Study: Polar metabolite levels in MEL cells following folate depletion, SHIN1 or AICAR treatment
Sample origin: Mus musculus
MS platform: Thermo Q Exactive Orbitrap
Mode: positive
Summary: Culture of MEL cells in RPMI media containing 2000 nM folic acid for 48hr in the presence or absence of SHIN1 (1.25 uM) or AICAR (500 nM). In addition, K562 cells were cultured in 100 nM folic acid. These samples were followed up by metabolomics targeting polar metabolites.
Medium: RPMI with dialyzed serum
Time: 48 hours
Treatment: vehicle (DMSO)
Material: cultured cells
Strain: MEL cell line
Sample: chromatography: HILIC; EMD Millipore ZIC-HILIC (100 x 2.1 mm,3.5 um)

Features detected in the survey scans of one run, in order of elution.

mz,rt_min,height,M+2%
219.098,9.60,5.3e5,-
128.107,9.60,4.7e5,-
290.098,9.60,4.5e5,-
272.088,9.60,4.2e5,-
173.056,9.60,4.0e5,-
152.072,9.60,3.8e5,-
167.082,9.60,3.3e5,-
320.098,9.60,3.2e5,-
175.035,9.60,3.0e5,-
384.115,9.64,1.3e6,-
229.082,9.64,7.9e5,-
203.114,9.64,7.1e5,-
273.108,9.64,5.7e5,-
352.055,9.64,5.0e5,-
279.159,9.64,4.5e5,-
150.076,9.64,4.3e5,-
201.051,9.64,4.0e5,-
233.059,9.64,3.8e5,-
144.982,9.64,3.2e5,-
338.119,9.66,5.1e5,-
110.057,9.68,1.6e6,-
179.049,9.68,8.2e5,-
228.090,9.68,7.4e5,-
391.194,9.68,4.2e5,-
395.094,9.68,3.0e5,-
333.177,9.70,4.2e5,-
519.179,9.70,4.0e5,-
250.093,9.71,2.2e6,-
425.045,9.71,1.8e6,2
346.047,9.71,1.4e6,11
214.091,9.71,1.2e6,-
238.045,9.71,1.2e6,-
492.122,9.71,1.1e6,4
246.564,9.71,8.6e5,-
391.182,9.71,4.7e5,-
315.154,9.71,4.3e5,-
320.037,9.71,3.8e5,-
79.043,9.71,3.6e5,-
210.080,9.71,3.3e5,-
320.061,9.71,3.2e5,-
309.129,9.71,2.9e5,-
523.147,9.73,3.1e5,-
170.042,9.75,1.9e6,-
198.053,9.75,7.3e5,-
295.114,9.75,3.1e5,-
433.204,9.75,2.9e5,-
513.140,9.77,8.0e5,-
148.052,9.79,1.6e6,-
491.157,9.79,1.1e6,2
130.055,9.79,8.1e5,-
148.070,9.79,8.1e5,-
130.046,9.79,7.2e5,-
86.096,9.79,6.3e5,-
421.111,9.79,5.7e5,-
317.083,9.79,4.6e5,-
149.058,9.83,2.0e6,-
171.077,9.83,1.4e6,-
131.034,9.83,1.2e6,-
184.060,9.83,1.1e6,-
98.984,9.83,9.6e5,-
263.050,9.83,9.2e5,-
184.053,9.83,7.6e5,-
245.234,9.83,5.4e5,-
85.029,9.83,4.9e5,-
131.047,9.83,3.8e5,-
389.122,9.87,2.3e6,-
353.109,9.87,1.6e6,-
449.088,9.87,3.2e5,-
505.084,9.87,2.9e5,-
375.091,9.87,2.9e5,-
184.006,9.90,1.8e6,-
222.030,9.90,1.3e6,-
184.057,9.90,8.2e5,-
264.055,9.90,6.4e5,-
297.588,9.90,6.3e5,-
395.161,9.94,1.5e6,7
184.091,9.94,6.4e5,-
184.101,9.94,6.3e5,-
184.096,9.94,5.9e5,-
71.073,9.94,3.3e5,-
284.033,9.96,3.9e5,-
263.087,9.98,1.4e6,-
340.028,9.98,1.3e6,-
398.082,9.98,1.1e6,-
345.106,9.98,9.2e5,-
560.079,9.98,4.4e5,-
336.140,10.00,5.2e5,-
280.103,10.02,2.7e6,1
139.055,10.02,2.5e6,-
88.039,10.02,1.7e6,-
116.034,10.02,1.2e6,-
74.024,10.02,5.1e5,-
435.100,10.02,4.6e5,-
371.119,10.02,3.0e5,-
324.093,10.06,6.1e5,14
360.150,10.06,4.6e5,2
306.082,10.06,4.2e5,-
274.069,10.06,3.8e5,-
219.098,10.06,3.1e5,-
258.110,10.07,2.6e6,-
188.053,10.09,1.9e6,-
156.077,10.09,1.4e6,-
511.117,10.09,8.8e5,6
175.072,10.09,8.0e5,-
450.118,10.09,6.4e5,-
339.120,10.09,5.4e5,-
164.128,10.09,5.2e5,-
269.049,10.09,3.9e5,-
166.129,10.09,3.2e5,-
228.090,10.09,3.1e5,-
271.104,10.09,2.9e5,-
270.045,10.13,1.2e6,-
166.065,10.13,1.1e6,-
450.019,10.13,7.4e5,-
175.024,10.13,4.0e5,-
291.130,10.13,4.0e5,-
192.068,10.13,3.4e5,-
258.663,10.13,2.9e5,-
277.151,10.15,1.9e6,-
489.115,10.17,2.3e6,2
166.079,10.17,1.2e6,-
361.052,10.17,7.9e5,-
158.165,10.17,5.5e5,-
166.062,10.17,5.2e5,-
417.047,10.17,3.8e5,-
428.180,10.17,3.6e5,-
166.014,10.17,3.4e5,-
166.083,10.17,3.1e5,-
348.070,10.17,3.0e5,-
310.113,10.19,3.2e5,-
259.093,10.21,2.1e6,-
773.153,10.21,1.6e6,-
205.082,10.21,7.9e5,-
167.068,10.21,5.7e5,-
215.016,10.21,5.6e5,-
377.159,10.21,3.7e5,-
210.061,10.21,3.5e5,-
574.145,10.21,3.4e5,-
245.061,10.21,3.4e5,-
249.063,10.21,2.9e5,-
136.062,10.25,8.5e5,-
166.081,10.25,4.6e5,-
652.053,10.25,3.8e5,-
315.059,10.25,3.8e5,-
166.128,10.25,3.1e5,-
422.036,10.27,1.6e6,2
630.071,10.28,2.3e6,-
625.116,10.28,1.9e6,-
405.010,10.28,1.6e6,4
144.066,10.28,1.2e6,-
168.066,10.28,7.8e5,-
262.567,10.28,4.4e5,-
126.055,10.28,4.1e5,-
217.082,10.28,3.9e5,-
224.077,10.28,3.3e5,-
324.059,10.30,2.5e6,-
292.103,10.30,4.2e5,-
615.155,10.32,2.5e6,4
302.087,10.32,8.6e5,-
274.092,10.32,7.7e5,-
112.051,10.32,5.3e5,-
205.046,10.32,3.4e5,-
231.061,10.36,5.0e5,-
216.050,10.36,4.5e5,-
282.035,10.38,3.6e5,-
356.130,10.38,2.9e5,-
132.066,10.40,1.2e6,-
257.234,10.40,8.6e5,-
276.119,10.40,7.0e5,-
215.067,10.40,6.1e5,-
201.051,10.40,5.5e5,-
233.066,10.40,5.2e5,-
123.040,10.40,3.4e5,-
259.113,10.40,3.1e5,-
144.982,10.40,3.0e5,-
191.067,10.44,2.1e6,-
307.161,10.44,3.4e5,-
241.031,10.48,8.3e5,-
155.045,10.48,7.6e5,-
213.048,10.48,7.4e5,-
235.093,10.48,5.0e5,-
492.009,10.48,3.6e5,-
207.098,10.48,3.5e5,-
349.055,10.52,1.4e6,-
146.165,10.52,1.4e6,-
234.077,10.52,1.0e6,-
868.139,10.52,6.1e5,-
187.072,10.52,4.8e5,-
271.027,10.52,3.9e5,-
411.067,10.52,3.7e5,-
232.141,10.52,3.4e5,-
330.073,10.52,3.2e5,-
292.114,10.52,3.1e5,-
233.161,10.52,3.0e5,-
190.108,10.55,7.8e5,-
137.046,10.55,4.4e5,-
227.067,10.55,2.9e5,-
193.082,10.59,3.3e5,-
230.066,10.63,2.7e6,-
260.197,10.63,1.0e6,-
262.103,10.63,8.9e5,-
204.051,10.63,4.1e5,-
176.103,10.63,2.9e5,-
296.098,10.65,1.9e6,1
221.077,10.67,8.7e5,-
298.080,10.67,3.0e5,-
149.056,10.71,2.4e6,-
338.077,10.71,2.4e6,-
257.077,10.71,8.9e5,-
243.027,10.71,7.2e5,-
150.998,10.71,7.0e5,-
349.074,10.71,6.7e5,-
329.062,10.71,6.6e5,-
128.034,10.71,5.9e5,-
265.103,10.71,5.3e5,-
321.093,10.71,5.0e5,-
222.983,10.71,4.8e5,-
203.067,10.71,4.5e5,-
174.040,10.71,4.2e5,-
207.062,10.71,3.3e5,-
236.077,10.71,3.2e5,-
307.077,10.71,3.2e5,-
220.082,10.71,3.0e5,-
344.119,10.73,7.4e5,-
500.024,10.73,4.4e5,-
187.035,10.75,1.7e6,-
201.001,10.75,1.6e6,-
196.045,10.75,1.3e6,-
357.056,10.75,7.2e5,-
248.088,10.75,5.5e5,-
245.077,10.75,5.1e5,-
283.019,10.75,5.1e5,-
143.045,10.75,4.6e5,-
169.025,10.75,3.6e5,-
131.045,10.75,3.1e5,-
186.040,10.75,3.1e5,-
223.075,10.78,1.3e6,-
294.082,10.78,5.6e5,-
244.045,10.78,3.0e5,-
203.053,10.82,1.7e6,-
418.060,10.82,8.9e5,-
264.083,10.82,4.4e5,-
264.072,10.82,2.9e5,-
254.087,10.82,2.9e5,-
413.104,10.84,1.5e6,4
361.079,10.84,3.2e5,-
239.139,10.86,2.3e6,-
285.072,10.86,9.6e5,-
210.076,10.86,5.3e5,-
359.072,10.86,4.8e5,-
313.030,10.86,4.2e5,-
172.024,10.86,4.1e5,-
345.043,10.88,3.4e5,-
198.098,10.90,4.6e5,-
228.051,10.94,5.8e5,-
707.984,10.94,3.5e5,-
547.000,10.95,5.3e5,11
567.970,10.97,6.2e5,-
336.104,10.97,5.0e5,-
274.056,10.97,4.5e5,-
380.112,10.97,3.7e5,-
545.950,10.97,3.7e5,-
617.949,10.97,3.6e5,-
627.950,10.97,3.3e5,-
230.043,10.97,3.0e5,-
508.021,10.99,6.1e5,-
753.971,11.01,9.8e5,-
205.082,11.01,9.0e5,-
525.031,11.01,7.0e5,-
216.018,11.01,4.2e5,-
560.926,11.01,3.9e5,-
346.125,11.01,3.2e5,-
182.045,11.01,3.0e5,-
348.070,11.05,1.0e6,-
454.998,11.05,8.8e5,-
337.088,11.05,5.9e5,-
794.060,11.05,5.3e5,-
324.092,11.05,4.1e5,-
226.047,11.05,3.6e5,-
439.020,11.05,3.3e5,-
278.087,11.07,4.6e5,-
191.019,11.09,1.2e6,-
226.044,11.09,6.0e5,-
200.056,11.09,5.4e5,-
137.059,11.09,4.0e5,-
618.074,11.09,3.0e5,-
288.072,11.11,1.4e6,-
538.128,11.11,2.9e5,-
529.987,11.12,1.2e6,-
210.061,11.12,7.4e5,-
358.040,11.12,5.0e5,-
322.077,11.16,4.6e5,-
376.051,11.16,4.0e5,-
208.045,11.16,3.1e5,-
442.064,11.20,2.2e6,4
481.124,11.20,1.6e6,1
351.067,11.20,1.4e6,-
191.066,11.20,1.3e6,-
589.045,11.20,6.4e5,-
320.098,11.20,4.9e5,-
176.038,11.20,4.8e5,-
567.062,11.20,4.3e5,-
264.083,11.20,4.2e5,-
195.977,11.20,3.9e5,-
340.088,11.22,2.7e6,4
304.078,11.22,4.5e5,-
257.077,11.24,1.0e6,-
620.074,11.24,4.7e5,-
441.067,11.26,5.3e5,-
207.061,11.28,9.6e5,-
319.114,11.28,6.4e5,-
333.094,11.28,5.1e5,-
134.045,11.28,5.0e5,-
305.062,11.28,4.9e5,-
619.948,11.28,4.8e5,-
116.034,11.28,4.1e5,-
160.024,11.28,3.0e5,-
509.119,11.30,1.5e6,-
744.084,11.31,1.9e6,-
247.094,11.31,1.7e6,-
527.130,11.31,1.5e6,-
303.048,11.31,6.5e5,-
199.108,11.31,4.4e5,-
276.071,11.31,4.4e5,-
172.061,11.31,2.9e5,-
372.545,11.35,1.9e6,-
305.098,11.35,1.1e6,-
261.037,11.35,9.8e5,-
127.039,11.35,5.2e5,-
278.064,11.35,4.0e5,-
333.058,11.35,4.0e5,-
110.035,11.35,3.3e5,-
619.823,11.35,3.1e5,-
283.019,11.37,6.2e5,-
177.087,11.39,1.1e6,-
225.016,11.39,6.2e5,-
330.093,11.39,5.5e5,-
243.027,11.39,3.7e5,-
266.087,11.39,3.2e5,-
362.120,11.41,1.0e6,27
431.103,11.41,7.2e5,-
243.072,11.43,7.5e5,-
140.995,11.43,5.9e5,-
591.123,11.43,3.5e5,-
207.006,11.43,3.1e5,-
318.082,11.45,2.5e6,-
449.078,11.45,9.2e5,10
246.985,11.47,2.8e6,-
187.001,11.47,1.7e6,-
232.015,11.47,1.4e6,-
410.087,11.47,8.7e5,-
208.983,11.47,5.9e5,-
144.066,11.47,4.6e5,-
409.102,11.47,3.5e5,-
468.093,11.48,6.4e5,-
354.602,11.48,5.9e5,-
334.036,11.48,2.9e5,-
277.103,11.50,1.4e6,-
447.019,11.50,1.1e6,5
191.103,11.50,1.0e6,-
404.026,11.50,6.9e5,-
157.025,11.50,5.0e5,-
462.993,11.50,4.6e5,-
271.056,11.50,3.0e5,-
180.087,11.54,7.4e5,-
290.146,11.54,6.6e5,-
484.277,11.54,6.1e5,3
162.076,11.54,4.6e5,-
301.067,11.54,3.8e5,-
319.077,11.54,3.4e5,-
104.071,11.58,1.7e6,-
317.098,11.58,1.0e6,-
263.088,11.58,1.0e6,-
552.114,11.58,9.6e5,-
537.100,11.58,9.2e5,-
181.009,11.58,7.3e5,-
252.993,11.58,7.1e5,-
746.100,11.58,4.9e5,-
291.083,11.58,4.2e5,-
482.998,11.58,3.0e5,-
394.092,11.62,9.9e5,2
361.088,11.62,6.3e5,-
437.097,11.62,5.7e5,-
330.030,11.62,5.1e5,-
351.067,11.71,8.2e5,-
467.997,11.73,2.1e6,4
290.098,11.73,2.0e6,3
262.051,11.73,1.5e6,-
362.063,11.73,1.2e6,-
323.069,11.73,1.1e6,-
234.077,11.73,7.0e5,-
645.132,11.73,5.3e5,-
112.051,11.73,3.0e5,-
344.109,11.77,1.0e6,-
194.118,11.77,3.3e5,-
308.109,11.77,3.2e5,-
156.077,11.81,4.8e5,-
238.038,11.81,4.4e5,-
172.024,11.81,4.1e5,-
373.104,11.83,2.2e6,-
